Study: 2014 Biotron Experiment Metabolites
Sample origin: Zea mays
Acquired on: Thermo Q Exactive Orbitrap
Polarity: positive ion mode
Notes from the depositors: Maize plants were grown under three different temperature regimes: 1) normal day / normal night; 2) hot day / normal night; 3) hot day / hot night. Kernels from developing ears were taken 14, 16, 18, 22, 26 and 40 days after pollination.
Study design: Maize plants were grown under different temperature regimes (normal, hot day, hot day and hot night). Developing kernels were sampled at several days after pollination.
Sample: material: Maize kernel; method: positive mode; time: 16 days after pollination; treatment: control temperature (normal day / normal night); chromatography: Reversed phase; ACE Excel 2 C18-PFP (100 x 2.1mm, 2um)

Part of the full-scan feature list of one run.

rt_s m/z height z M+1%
497 225.077 3.7e5 - -
497 254.068 2.0e5 - -
497 207.066 1.9e5 - -
497 237.111 7.0e4 - -
497 409.112 4.3e5 1 19
497 194.568 3.4e5 - -
497 215.081 1.2e5 - -
497 233.555 1.1e5 - -
497 204.042 8.3e4 - -
497 138.055 7.1e4 - -
497 375.089 4.8e4 - -
498 374.109 6.5e5 1 16
498 218.040 5.9e5 2 17
498 441.109 3.1e5 2 45
498 391.134 2.4e5 1 16
498 393.082 2.0e5 - -
498 291.030 1.8e5 - -
498 219.056 1.7e5 - -
498 238.553 1.6e5 - -
498 331.136 1.6e5 - -
498 469.054 1.5e5 - -
498 206.531 1.4e5 - -
498 197.526 1.4e5 - -
498 418.072 1.1e5 - -
498 314.046 8.9e4 - -
498 326.182 8.4e4 - -
498 398.067 7.2e4 - -
498 453.083 5.6e4 - -
498 174.149 5.5e4 - -
498 210.051 5.3e4 - -
499 262.546 2.5e5 2 24
499 488.198 2.5e5 - -
499 489.141 1.7e5 2 54
499 145.049 1.6e5 - -
499 554.117 1.5e5 - -
499 609.228 1.1e5 - -
499 508.122 1.1e5 - -
499 458.062 9.7e4 - -
499 564.358 7.2e4 - -
499 196.131 5.4e4 - -
499 362.124 5.2e4 - -
500 123.041 2.1e5 - -
500 263.566 1.2e5 - -
500 303.548 9.2e4 - -
500 304.574 7.3e4 - -
500 284.079 7.2e4 - -
500 246.572 7.0e4 - -
500 560.135 7.0e4 - -
500 434.145 6.7e4 - -
500 569.312 6.7e4 - -
500 167.495 4.9e4 - -
501 188.128 1.9e5 - -
501 210.110 9.2e4 - -
501 192.100 6.2e4 - -
502 170.118 2.2e5 - -
502 90.507 2.2e5 - -
502 99.015 2.0e5 - -
502 154.568 5.7e4 - -
503 82.023 5.6e5 - -
503 90.009 9.9e4 - -
503 506.164 4.9e4 - -
503 83.518 2.0e5 - -
503 201.076 1.5e5 - -
503 282.081 1.4e5 - -
503 203.139 1.0e5 - -
503 238.141 1.0e5 - -
503 124.040 9.7e4 - -
503 181.555 5.8e4 - -
504 199.060 6.8e5 1 8
504 244.117 5.2e5 1 11
504 221.042 4.6e5 1 10
504 337.157 6.5e4 - -
504 154.486 6.1e4 - -
504 192.999 5.0e4 - -
505 148.034 9.1e4 - -
505 106.005 6.0e4 - -
505 73.532 2.4e5 - -
505 109.029 5.0e4 - -
506 122.521 6.6e4 - -
506 192.665 5.7e4 - -
507 91.525 1.1e5 - -
507 166.004 6.7e4 - -
507 82.023 5.5e5 - -
508 137.133 1.1e5 - -
509 73.532 2.2e5 - -
509 271.115 5.5e4 - -
509 204.098 5.2e4 - -
510 276.988 1.0e5 - -
510 125.097 8.3e4 - -
510 340.179 7.0e4 - -
510 210.089 1.2e5 - -
510 235.094 9.6e4 - -
510 169.086 7.1e4 - -
510 258.170 5.3e4 - -
510 122.584 5.2e4 - -
511 138.496 1.3e5 - -
511 146.570 1.2e5 - -
511 259.050 9.4e4 - -
511 209.115 5.7e4 - -
511 251.186 4.8e4 - -
512 70.013 5.5e5 - -
512 273.167 1.7e5 - -
512 212.127 1.1e5 - -
512 217.192 2.9e5 - -
512 304.129 1.3e5 - -
512 252.158 7.5e4 - -
512 209.078 7.1e4 - -
512 154.052 6.3e4 - -
513 148.548 5.5e5 - -
513 136.023 3.0e5 - -
513 149.049 1.3e5 - -
513 287.012 1.1e5 - -
513 158.533 1.0e5 - -
513 187.097 8.9e4 - -
513 165.523 8.9e4 - -
513 173.118 8.4e4 - -
513 168.045 8.2e4 - -
513 332.009 6.1e4 - -
514 165.542 4.9e5 2 13
514 214.047 4.7e5 - -
514 231.552 4.5e5 2 25
514 271.039 2.9e5 - -
514 236.030 2.2e5 - -
514 312.065 1.4e5 - -
514 219.026 1.2e5 - -
514 211.039 1.2e5 - -
514 256.036 1.2e5 - -
514 179.046 8.5e4 - -
514 197.081 8.3e4 - -
514 304.015 8.0e4 - -
514 163.525 6.9e4 - -
514 185.012 6.7e4 - -
514 395.096 6.2e4 - -
514 132.045 6.2e4 - -
514 317.045 6.1e4 - -
514 149.546 6.1e4 - -
514 155.107 1.6e5 - -
514 254.040 1.1e5 - -
514 186.036 5.5e4 - -
514 227.012 5.2e4 - -
515 109.102 1.9e5 - -
515 226.547 1.3e5 - -
515 169.061 6.9e4 - -
515 272.004 5.0e4 - -
516 90.507 2.1e5 - -
516 244.117 2.1e5 - -
516 83.518 2.0e5 - -
516 209.053 1.9e5 2 21
516 221.042 1.5e5 - -
516 130.065 9.2e4 - -
516 621.108 6.0e4 - -
516 101.927 4.8e4 - -
517 320.113 4.1e5 1 22
517 229.141 2.6e5 - -
517 269.565 2.5e5 - -
517 79.019 1.6e5 - -
517 522.158 1.5e5 - -
517 252.217 8.8e4 - -
517 290.078 8.1e4 - -
517 224.057 4.9e4 - -
518 206.081 7.3e4 - -
518 255.121 5.1e4 - -
518 517.202 5.1e4 - -
519 130.510 5.7e5 - -
519 143.107 8.2e4 - -
519 90.549 6.0e4 - -
520 82.023 5.9e5 - -
520 128.108 1.2e5 - -
520 207.159 8.1e4 - -
520 152.995 7.1e4 - -
520 196.994 5.2e4 - -
520 148.052 3.2e5 - -
520 163.046 3.0e5 - -
520 83.518 2.3e5 - -
520 168.565 1.7e5 - -
521 219.113 2.6e5 - -
521 360.105 1.1e5 - -
521 241.094 8.4e4 - -
521 283.152 4.8e4 - -
522 95.045 5.3e5 - -
522 229.566 2.2e5 2 19
522 176.071 1.3e5 - -
522 265.141 7.1e4 - -
522 254.069 5.2e4 - -
523 233.555 3.7e5 2 27
523 409.112 1.8e5 1 24
523 369.118 1.2e5 - -
523 404.155 1.1e5 - -
523 166.123 5.1e4 - -
524 193.086 1.3e5 - -
524 211.096 6.0e4 - -
524 227.165 8.6e4 - -
524 285.131 7.6e4 - -
524 362.122 7.2e4 - -
524 102.509 5.0e4 - -
525 267.157 3.5e5 1 17
525 204.105 1.7e5 1 9
525 155.505 1.3e5 - -
526 99.015 1.8e5 - -
526 271.115 5.1e4 - -
